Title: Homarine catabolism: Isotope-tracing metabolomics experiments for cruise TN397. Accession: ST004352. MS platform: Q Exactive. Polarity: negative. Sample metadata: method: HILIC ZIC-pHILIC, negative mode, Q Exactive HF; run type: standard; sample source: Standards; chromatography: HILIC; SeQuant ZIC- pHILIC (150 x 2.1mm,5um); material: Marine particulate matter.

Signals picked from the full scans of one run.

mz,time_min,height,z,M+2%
115.006,21.96,7.1e4,-,-
139.014,21.96,5.7e4,-,-
164.065,21.96,5.6e4,-,-
119.048,21.96,5.0e4,-,-
243.100,21.96,4.8e4,-,-
149.083,21.96,4.7e4,-,-
119.043,21.96,3.9e4,-,-
61.004,21.97,5.9e4,-,-
214.081,21.99,6.5e4,-,-
170.047,21.99,5.4e4,-,-
230.105,21.99,5.3e4,-,-
106.016,21.99,4.9e4,-,-
242.105,21.99,4.6e4,-,-
126.066,21.99,4.4e4,-,-
135.982,21.99,4.1e4,-,-
153.066,22.00,5.2e4,-,-
188.094,22.00,5.1e4,-,-
194.057,22.00,3.9e4,-,-
124.014,22.00,3.7e4,-,-
97.040,22.02,4.7e5,-,-
218.068,22.02,5.8e4,-,-
114.055,22.04,5.0e4,-,-
124.059,22.07,4.2e4,-,-
137.940,22.08,1.4e5,-,-
207.089,22.10,6.0e4,-,-
222.930,22.10,5.0e4,-,-
152.082,22.10,4.2e4,-,-
110.036,22.11,3.4e5,-,-
124.039,22.13,3.8e4,-,-
76.990,22.14,4.5e5,-,-
227.076,22.16,3.7e4,-,-
156.942,22.17,5.4e4,-,-
93.000,22.19,4.8e4,-,-
131.044,22.19,4.5e4,-,-
283.265,22.19,4.2e4,-,-
227.058,22.19,4.1e4,-,-
99.044,22.21,4.2e4,-,-
163.051,22.22,4.4e4,-,-
241.084,22.25,4.6e4,-,-
181.073,22.27,4.5e4,-,-
